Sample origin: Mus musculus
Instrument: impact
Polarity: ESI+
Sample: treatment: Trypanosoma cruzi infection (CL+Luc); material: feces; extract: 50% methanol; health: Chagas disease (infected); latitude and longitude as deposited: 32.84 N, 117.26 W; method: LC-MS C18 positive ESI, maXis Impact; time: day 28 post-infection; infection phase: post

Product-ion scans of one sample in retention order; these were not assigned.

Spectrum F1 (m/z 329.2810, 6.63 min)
{"msms": {"79.0598": 18, "81.0755": 62, "83.0910": 10, "91.0598": 15, "93.0751": 42, "95.0908": 100, "97.0701": 16, "97.1068": 19, "105.0749": 20, "107.0903": 40, "109.1061": 83, "119.0909": 25, "121.1060": 60, "123.1213": 34, "131.0900": 19, "133.1057": 40, "135.1216": 46, "137.1002": 11, "137.1372": 14, "139.1160": 26, "145.1048": 17, "147.1209": 35, "149.1002": 13, "149.1370": 28, "151.1162": 11, "155.1116": 20, "159.1206": 13, "161.1361": 29, "163.1523": 18, "165.1304": 10, "173.1237": 13, "173.1343": 15, "175.1526": 16, "243.2151": 19, "261.2243": 54, "279.2357": 57}}

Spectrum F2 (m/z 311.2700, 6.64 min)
{"msms": {"67.0601": 21, "69.0760": 12, "79.0594": 26, "81.0762": 83, "83.0913": 18, "91.0600": 25, "93.0756": 33, "95.0902": 100, "97.1065": 17, "105.0752": 31, "107.0907": 74, "109.1058": 59, "111.0854": 15, "117.0741": 18, "119.0896": 31, "121.1057": 63, "123.1210": 27, "125.1006": 23, "131.0903": 32, "133.1053": 38, "135.0846": 14, "135.1217": 62, "145.1060": 27, "147.1224": 32, "149.1359": 27, "151.1157": 33, "159.1215": 23, "161.1377": 46, "163.1148": 20, "165.0944": 25, "165.1329": 12, "173.1349": 12, "175.1529": 12, "179.1476": 11, "261.2237": 23, "279.2356": 11}}

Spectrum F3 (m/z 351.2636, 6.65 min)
{"msms": {"81.0741": 5, "109.1046": 6, "121.0335": 6, "123.0486": 100, "123.1204": 4, "124.0530": 10, "137.0638": 6, "149.0985": 4, "150.0603": 4, "163.0804": 4, "177.1086": 8, "179.0353": 4, "193.1204": 5, "261.1048": 5, "333.2460": 19, "349.2373": 64}}

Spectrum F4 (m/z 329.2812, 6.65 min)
{"msms": {"67.0604": 14, "69.0757": 9, "79.0595": 15, "81.0754": 60, "83.0912": 10, "91.0592": 15, "93.0751": 38, "95.0909": 100, "97.0697": 10, "97.1065": 10, "105.0745": 15, "107.0904": 36, "109.1061": 77, "119.0902": 22, "121.1059": 49, "123.1213": 29, "131.0898": 20, "133.1053": 26, "135.0853": 8, "135.1210": 46, "137.1005": 8, "137.1368": 16, "139.1163": 15, "145.1053": 17, "147.1207": 27, "149.1005": 8, "149.1364": 21, "155.1108": 20, "159.1205": 15, "161.1369": 21, "163.1525": 8, "173.1254": 15, "187.1489": 8, "243.2149": 8, "261.2245": 34, "279.2354": 32}}

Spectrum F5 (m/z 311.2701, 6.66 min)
{"msms": {"67.0607": 27, "79.0596": 25, "81.0753": 60, "83.0909": 15, "91.0607": 19, "93.0755": 39, "95.0903": 100, "97.1053": 9, "105.0490": 8, "105.0752": 30, "107.0897": 31, "109.1062": 73, "117.0748": 16, "119.0903": 24, "121.1063": 39, "123.1213": 18, "125.1014": 11, "131.0899": 21, "133.1065": 26, "135.0875": 8, "135.1204": 37, "137.1371": 15, "145.1052": 24, "147.1224": 28, "149.1371": 15, "151.1169": 12, "153.1318": 11, "159.1210": 16, "161.1363": 32, "163.1143": 9, "165.0949": 13, "173.1363": 8, "175.1535": 12, "261.2228": 14, "279.2355": 13, "309.3052": 8}}

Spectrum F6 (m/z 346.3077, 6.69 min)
{"msms": {"79.0602": 18, "81.0753": 80, "83.0913": 25, "93.0736": 33, "95.0908": 100, "97.0715": 13, "97.1056": 19, "107.0908": 38, "109.1064": 94, "119.0897": 21, "121.1058": 56, "123.0490": 13, "123.0832": 16, "123.1208": 29, "125.1016": 15, "131.0896": 18, "133.1042": 44, "135.1211": 43, "139.0798": 18, "139.1146": 21, "145.1059": 32, "147.1217": 48, "149.0998": 15, "149.1355": 18, "151.1166": 20, "153.0939": 14, "155.1099": 24, "161.1348": 31, "173.1245": 16, "187.1512": 14, "201.1677": 23, "219.1806": 13, "243.2134": 12, "261.2260": 48, "265.1808": 19, "279.2358": 52}}

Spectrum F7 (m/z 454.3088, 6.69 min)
{"msms": {"93.0754": 9, "95.0897": 7, "97.1080": 8, "105.0742": 7, "107.0910": 14, "109.1068": 19, "121.1080": 14, "123.0466": 11, "125.1021": 10, "133.1049": 10, "135.1224": 16, "137.1361": 8, "143.1114": 9, "145.1059": 17, "147.1219": 19, "149.1019": 16, "149.1385": 16, "155.0146": 15, "159.1208": 8, "161.1376": 20, "165.0956": 9, "175.1493": 9, "185.1366": 11, "187.1529": 10, "199.1495": 11, "201.1682": 8, "239.1822": 8, "282.2805": 9, "313.2768": 100, "314.2790": 37, "322.3164": 8, "366.2669": 11, "419.3300": 8, "435.2867": 8, "437.3456": 19, "452.4233": 14}}

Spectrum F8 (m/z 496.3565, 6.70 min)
{"msms": {"86.1020": 5, "104.1120": 25, "125.0044": 7, "184.0773": 100, "185.0806": 7, "313.2767": 5, "478.3307": 4}}

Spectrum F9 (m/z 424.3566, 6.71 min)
{"msms": {"81.0754": 6, "85.0338": 100, "86.0369": 5, "95.0900": 6, "109.1071": 9, "119.0902": 7, "121.1056": 6, "123.1202": 6, "133.1053": 6, "135.1220": 6, "144.1063": 22, "145.1052": 5, "147.1215": 11, "149.0999": 12, "149.1360": 7, "151.0798": 12, "159.1227": 5, "161.1345": 6, "175.1493": 4, "184.0786": 7, "189.1299": 4, "191.1101": 7, "201.1671": 4, "213.1672": 5, "215.1812": 4, "245.2309": 4, "263.2414": 4, "267.1650": 4, "309.2614": 4, "327.2712": 7, "335.1934": 6, "337.2542": 4, "353.1988": 6, "355.2660": 9, "369.2849": 4, "373.2762": 6}}

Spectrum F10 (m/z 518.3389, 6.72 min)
{"msms": {"86.1013": 7, "104.1122": 34, "125.0046": 4, "146.9867": 15, "184.0770": 100, "313.2785": 16, "459.2495": 67, "460.2536": 20, "515.3730": 8, "516.3769": 6}}

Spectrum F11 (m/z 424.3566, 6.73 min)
{"msms": {"81.0761": 8, "85.0338": 100, "86.0375": 5, "93.0760": 5, "95.0903": 7, "97.1059": 5, "107.0902": 6, "109.1067": 8, "121.1053": 8, "123.1205": 10, "133.1057": 10, "135.1202": 7, "144.1058": 21, "145.1095": 6, "147.1207": 14, "149.1004": 82, "149.1366": 6, "150.1042": 7, "151.0789": 15, "151.1153": 5, "161.1370": 6, "175.1139": 10, "175.1510": 5, "189.1319": 29, "190.1359": 7, "191.1106": 5, "201.1293": 5, "201.1653": 6, "203.1471": 5, "245.2285": 5, "257.1927": 8, "309.2619": 6, "327.2731": 6, "335.1894": 12, "353.2056": 7, "355.2637": 11}}

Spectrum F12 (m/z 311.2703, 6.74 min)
{"msms": {"67.0604": 8, "81.0749": 13, "93.0770": 8, "95.0913": 17, "97.0162": 30, "97.1059": 7, "104.1128": 7, "105.0504": 6, "105.0744": 15, "107.0888": 8, "109.1044": 11, "111.0318": 33, "112.0345": 7, "121.0336": 8, "121.1044": 12, "125.0532": 5, "131.0889": 6, "133.1068": 14, "135.1208": 9, "145.1077": 6, "147.1202": 10, "149.1385": 5, "150.1343": 7, "151.1154": 6, "159.1194": 6, "161.1348": 11, "163.1537": 6, "167.0926": 100, "168.0983": 10, "184.0755": 8, "189.1670": 6, "198.9765": 7}}

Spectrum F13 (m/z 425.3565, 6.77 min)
{"msms": {"85.0332": 18, "109.1067": 8, "119.0898": 8, "121.1057": 11, "133.1052": 12, "145.1047": 34, "147.1203": 11, "149.1000": 100, "149.1357": 16, "150.1052": 14, "161.1380": 12, "173.1358": 8, "175.1157": 15, "185.1362": 8, "189.1312": 55, "190.1350": 10, "199.1524": 14, "201.1682": 12, "203.1475": 11, "213.1694": 16, "215.1830": 19, "216.1847": 9, "229.1615": 7, "309.2603": 89, "310.2632": 44, "319.2445": 12, "327.2716": 8, "337.2553": 30, "338.2589": 16, "355.2658": 57, "356.2694": 36, "369.2805": 23, "370.2849": 14, "373.2757": 19, "374.2793": 10, "405.3034": 8}}

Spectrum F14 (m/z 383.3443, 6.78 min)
{"msms": {"81.0754": 29, "91.0586": 12, "93.0754": 18, "95.0905": 20, "105.0750": 29, "107.0905": 33, "109.1054": 29, "117.0748": 15, "119.0911": 21, "121.1054": 28, "123.1207": 15, "131.0904": 24, "133.1060": 50, "135.1208": 39, "143.0886": 18, "145.1056": 77, "147.1208": 52, "149.1364": 25, "157.1051": 76, "158.1084": 12, "159.1210": 100, "161.1361": 29, "163.1507": 12, "171.1214": 14, "173.1363": 37, "175.1502": 12, "183.1206": 18, "185.1363": 17, "187.1512": 12, "197.1359": 12, "199.1521": 28, "201.1675": 15, "213.1662": 25, "253.1986": 20, "281.2281": 26, "365.3222": 47}}

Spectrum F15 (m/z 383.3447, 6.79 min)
{"msms": {"79.0608": 18, "81.0758": 32, "91.0596": 17, "93.0758": 21, "95.0901": 43, "105.0754": 30, "107.0891": 33, "109.1063": 39, "117.0731": 16, "119.0889": 18, "121.1061": 41, "123.1202": 15, "129.0740": 19, "131.0907": 40, "133.1062": 49, "135.1201": 23, "145.1056": 97, "146.1092": 16, "147.1214": 68, "149.1356": 38, "157.1051": 96, "159.1208": 100, "161.1371": 40, "163.1523": 22, "171.1206": 24, "173.1376": 45, "183.1205": 14, "185.1353": 25, "197.1346": 14, "199.1513": 39, "213.1662": 38, "253.1988": 25, "255.2132": 15, "281.2282": 27, "365.3214": 53, "366.3279": 15}}

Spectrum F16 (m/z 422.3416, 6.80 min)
{"msms": {"107.0912": 5, "109.1051": 5, "133.1053": 7, "135.1209": 5, "145.1052": 31, "147.1212": 12, "149.1002": 16, "149.1362": 11, "159.1214": 10, "161.1363": 6, "173.1364": 5, "175.1162": 5, "187.1520": 4, "189.1318": 9, "199.1510": 13, "201.1665": 9, "213.1668": 14, "215.1831": 17, "227.1454": 7, "227.1823": 7, "245.1567": 8, "259.1752": 4, "309.2603": 100, "310.2639": 23, "319.2462": 10, "327.2695": 8, "337.2547": 30, "338.2582": 8, "355.2656": 72, "356.2702": 17, "369.2810": 28, "370.2839": 8, "373.2749": 25, "374.2794": 6, "387.2934": 4, "405.3016": 7}}

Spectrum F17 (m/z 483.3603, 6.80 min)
{"msms": {"109.1083": 4, "135.1213": 4, "149.1013": 8, "188.0489": 6, "188.0740": 7, "308.2967": 13, "313.2762": 15, "339.2928": 39, "340.2969": 16, "427.2875": 4, "463.2791": 8, "465.3379": 3, "480.2736": 11, "480.3540": 3, "481.2947": 100}}

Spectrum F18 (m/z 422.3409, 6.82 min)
{"msms": {"107.0902": 5, "109.1065": 8, "121.1071": 6, "133.1042": 6, "145.1054": 33, "147.1204": 10, "149.1004": 21, "149.1363": 14, "159.1215": 10, "161.1372": 8, "173.1371": 5, "185.1355": 6, "189.1317": 8, "199.1519": 18, "201.1670": 8, "213.1679": 12, "215.1840": 16, "227.1446": 6, "227.1826": 7, "241.1986": 6, "245.1564": 8, "259.1725": 7, "309.2599": 100, "310.2638": 21, "311.2666": 5, "319.2440": 8, "327.2704": 5, "337.2555": 34, "338.2597": 7, "355.2655": 63, "356.2688": 21, "369.2788": 27, "370.2835": 6, "373.2761": 22, "387.2931": 4, "405.3011": 6}}

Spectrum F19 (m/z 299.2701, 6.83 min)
{"msms": {"67.0609": 19, "69.0759": 18, "79.0604": 21, "81.0754": 68, "83.0911": 49, "91.0590": 22, "93.0751": 40, "95.0905": 100, "97.0690": 22, "97.1061": 48, "105.0743": 26, "107.0899": 47, "109.1056": 70, "111.0847": 14, "111.1215": 14, "119.0899": 43, "121.1059": 52, "123.0856": 8, "123.1212": 28, "125.1008": 12, "133.1051": 56, "135.1214": 53, "137.1002": 10, "137.1367": 14, "139.1161": 10, "147.1213": 42, "149.1370": 34, "151.1149": 9, "151.1525": 7, "161.1374": 30, "163.1519": 23, "165.1312": 8, "175.1517": 21, "189.1673": 12, "245.2285": 14, "263.2409": 19}}

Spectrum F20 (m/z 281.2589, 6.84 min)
{"msms": {"67.0613": 20, "69.0761": 21, "79.0600": 17, "81.0756": 69, "83.0909": 52, "91.0599": 32, "93.0751": 43, "95.0904": 100, "96.0943": 9, "97.0695": 17, "97.1065": 41, "105.0744": 30, "107.0903": 44, "109.1060": 81, "111.0847": 9, "111.1211": 11, "119.0902": 34, "121.1053": 38, "123.0850": 9, "123.1213": 25, "133.1057": 56, "135.1207": 35, "137.1007": 10, "137.1370": 10, "139.1187": 7, "147.1210": 43, "149.1368": 25, "151.1165": 13, "161.1360": 28, "163.1528": 19, "165.1327": 8, "175.1525": 15, "179.1466": 7, "189.1680": 8, "245.2309": 15, "263.2402": 10}}

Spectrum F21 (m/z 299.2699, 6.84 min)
{"msms": {"67.0604": 12, "69.0761": 20, "79.0601": 20, "81.0754": 58, "83.0909": 41, "91.0588": 19, "93.0750": 36, "95.0907": 100, "96.0925": 6, "97.0697": 15, "97.1064": 34, "105.0746": 23, "107.0902": 45, "109.1062": 59, "111.0851": 12, "111.1212": 10, "119.0903": 35, "121.1058": 51, "123.0849": 7, "123.1213": 23, "125.1009": 7, "133.1054": 48, "135.1214": 37, "137.1006": 9, "137.1367": 10, "139.1169": 6, "147.1213": 33, "149.1369": 28, "151.1165": 10, "161.1362": 26, "163.1519": 19, "165.1313": 7, "175.1517": 15, "189.1677": 8, "245.2286": 11, "263.2412": 14}}

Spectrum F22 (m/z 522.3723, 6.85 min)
{"msms": {"86.1018": 4, "104.1119": 24, "125.0045": 6, "184.0773": 100, "185.0803": 6, "258.1136": 4, "339.2923": 4, "504.3469": 4}}

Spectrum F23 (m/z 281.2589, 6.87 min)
{"msms": {"67.0607": 14, "69.0765": 22, "79.0600": 16, "81.0758": 67, "83.0911": 45, "91.0598": 25, "93.0752": 41, "95.0907": 100, "97.0699": 23, "97.1059": 26, "104.1113": 14, "105.0750": 34, "107.0892": 42, "109.1058": 53, "111.0860": 15, "111.1215": 8, "119.0905": 39, "121.1057": 48, "123.0848": 9, "123.1213": 20, "133.1057": 46, "135.1218": 34, "136.9357": 7, "137.1003": 15, "137.1376": 10, "147.1212": 33, "149.1367": 30, "161.1371": 21, "163.1522": 13, "165.1327": 8, "175.1522": 14, "184.0771": 11, "189.1684": 9, "198.9709": 7, "245.2295": 15, "263.2362": 8}}

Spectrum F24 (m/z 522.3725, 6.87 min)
{"msms": {"86.1017": 4, "104.1119": 24, "125.0040": 5, "184.0773": 100, "185.0802": 6, "258.1130": 3, "339.2922": 4, "504.3465": 4}}

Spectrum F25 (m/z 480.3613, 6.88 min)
{"msms": {"86.1018": 21, "104.1119": 62, "105.1151": 4, "125.0042": 46, "149.0997": 4, "165.0959": 4, "166.0662": 7, "181.0298": 33, "182.0328": 3, "184.0771": 100, "185.0818": 7, "240.1031": 32, "313.2765": 5}}

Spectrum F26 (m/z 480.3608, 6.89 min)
{"msms": {"86.1018": 23, "104.1117": 61, "105.1154": 5, "125.0043": 50, "165.0954": 4, "166.0667": 7, "181.0303": 30, "184.0771": 100, "185.0799": 6, "240.1032": 32, "293.2750": 5, "310.1470": 4, "313.2757": 3, "356.1519": 6}}

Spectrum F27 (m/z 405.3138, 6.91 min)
{"msms": {"95.0909": 11, "105.0747": 14, "107.0907": 11, "119.0907": 19, "121.1056": 17, "131.0899": 11, "133.1059": 21, "145.1055": 52, "147.1210": 79, "148.1243": 10, "149.1365": 10, "157.1053": 11, "159.1206": 31, "161.1372": 25, "185.1373": 16, "197.1353": 12, "199.1518": 39, "201.1674": 13, "211.1508": 14, "213.1667": 47, "215.1834": 29, "227.1461": 11, "229.1627": 10, "231.1772": 14, "307.2438": 18, "309.2609": 51, "310.2645": 12, "325.2555": 100, "326.2582": 24, "327.2714": 27, "335.2391": 23, "337.2548": 19, "353.2506": 39, "355.2665": 27, "369.2834": 14, "371.2594": 26}}

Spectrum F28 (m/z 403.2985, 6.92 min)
{"msms": {"85.0348": 21, "105.0744": 17, "107.0907": 22, "109.1058": 21, "119.0899": 23, "121.1055": 16, "133.1055": 20, "145.1059": 58, "147.1209": 100, "149.1379": 16, "157.1051": 16, "159.1202": 27, "161.1368": 31, "171.1216": 13, "173.1371": 13, "185.1373": 15, "187.1515": 16, "197.1373": 15, "199.1526": 37, "201.1673": 16, "211.1511": 20, "213.1679": 44, "215.1831": 21, "229.1624": 15, "231.1767": 12, "245.1570": 13, "307.2451": 20, "309.2601": 36, "325.2559": 97, "326.2588": 28, "327.2709": 20, "335.2377": 18, "353.2509": 33, "355.2659": 31, "371.2611": 22, "401.3459": 12}}

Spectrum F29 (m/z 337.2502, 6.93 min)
{"msms": {"123.0487": 100, "124.0523": 6, "137.0642": 8, "149.0639": 4, "163.0798": 6, "277.2182": 6, "305.2139": 13}}

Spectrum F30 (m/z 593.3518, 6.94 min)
{"msms": {"146.0641": 9, "174.0590": 5, "180.1057": 33, "181.1095": 4, "192.0690": 5, "245.2304": 7, "263.2404": 10, "281.2496": 5, "301.1573": 100, "302.1613": 18, "303.1712": 11, "466.2350": 14, "467.2379": 5}}

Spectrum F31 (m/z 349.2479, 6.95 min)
{"msms": {"81.0755": 7, "109.1059": 7, "123.0502": 31, "135.1229": 8, "145.1064": 10, "151.0793": 100, "152.0864": 11, "163.0768": 8, "163.1434": 9, "165.0948": 7, "177.1036": 8, "179.1476": 6, "189.0942": 6, "191.1117": 11, "217.0885": 7, "275.1246": 6, "347.2532": 8}}

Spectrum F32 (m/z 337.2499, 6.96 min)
{"msms": {"81.0755": 4, "123.0486": 100, "124.0515": 10, "137.0643": 6, "163.0790": 6, "277.2168": 6, "305.2139": 14, "319.1955": 5}}

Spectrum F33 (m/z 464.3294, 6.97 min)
{"msms": {"81.0766": 3, "84.0875": 3, "98.9894": 4, "119.0886": 3, "140.0747": 4, "142.0303": 5, "149.0993": 19, "151.0804": 5, "155.0151": 9, "161.1340": 3, "165.0968": 5, "175.1145": 4, "189.1298": 10, "191.1141": 5, "292.3040": 100, "293.3062": 24, "310.3130": 39, "311.3162": 4, "315.2339": 14, "337.2078": 3, "390.2697": 8, "391.2838": 5, "427.2875": 5, "445.3345": 3, "446.3026": 4}}

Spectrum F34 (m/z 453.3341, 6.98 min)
{"msms": {"85.0344": 11, "105.0744": 10, "107.0902": 11, "109.1072": 18, "115.0406": 100, "121.1065": 15, "123.0468": 14, "123.1213": 12, "133.1042": 14, "135.1207": 16, "137.0629": 25, "149.0194": 8, "149.1391": 7, "151.0804": 16, "159.1196": 7, "161.1354": 16, "165.0954": 28, "177.0968": 13, "185.1354": 12, "187.1504": 10, "191.1084": 14, "198.1302": 8, "205.1245": 9, "243.2190": 10, "317.2472": 11, "357.2834": 32, "361.2752": 14, "362.2747": 8, "415.3447": 7}}

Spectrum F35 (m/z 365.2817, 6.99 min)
{"msms": {"105.0754": 7, "109.1041": 6, "123.0488": 100, "124.0514": 8, "137.0642": 15, "165.0571": 13, "307.1537": 7, "319.2658": 12, "347.2629": 18, "348.2637": 5, "363.2513": 67}}

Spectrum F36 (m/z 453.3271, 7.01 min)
{"msms": {"81.0756": 29, "107.0895": 42, "109.1059": 23, "115.0410": 53, "123.0475": 20, "133.1059": 40, "135.1202": 28, "137.0636": 26, "147.1201": 27, "152.0818": 25, "159.1203": 22, "163.0781": 28, "165.0936": 70, "177.0955": 20, "189.1689": 24, "191.1091": 24, "201.1736": 23, "203.1850": 29, "205.1284": 33, "206.1318": 21, "317.2451": 78, "318.2492": 22, "357.2768": 100}}

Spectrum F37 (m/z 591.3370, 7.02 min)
{"msms": {"180.1059": 37, "181.1096": 4, "299.1420": 9, "301.1575": 100, "302.1607": 22, "303.1723": 16, "304.1761": 3, "466.2352": 23, "467.2406": 7}}

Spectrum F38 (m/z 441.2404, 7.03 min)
{"msms": {"81.0756": 14, "95.0924": 18, "105.0743": 16, "107.0912": 20, "109.1059": 27, "119.0915": 29, "121.1060": 24, "125.1003": 14, "133.1069": 35, "135.1223": 29, "145.1048": 18, "147.1218": 31, "149.0998": 100, "151.0812": 28, "157.1067": 18, "161.1381": 34, "165.0961": 84, "174.0930": 15, "175.1144": 30, "175.1501": 21, "177.0960": 13, "189.1315": 91, "203.1514": 20, "203.1854": 23, "231.1409": 21, "301.1062": 14, "355.2229": 15, "438.7871": 15}}

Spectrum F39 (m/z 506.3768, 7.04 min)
{"msms": {"86.1022": 13, "104.1118": 48, "105.1149": 3, "125.0043": 29, "131.0753": 3, "166.0659": 4, "181.0302": 19, "184.0771": 100, "185.0775": 4, "240.1024": 20, "339.2914": 10}}

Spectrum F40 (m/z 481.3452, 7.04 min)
{"msms": {"86.1021": 18, "104.1117": 22, "124.0775": 11, "125.0020": 20, "133.1006": 13, "149.1022": 42, "165.0942": 26, "175.1554": 14, "181.0317": 12, "184.0768": 42, "187.0410": 40, "224.0942": 100, "240.1002": 11, "241.1078": 12, "292.1587": 13, "293.2740": 19, "315.2300": 20, "317.2490": 55, "318.2491": 15, "479.2793": 31}}
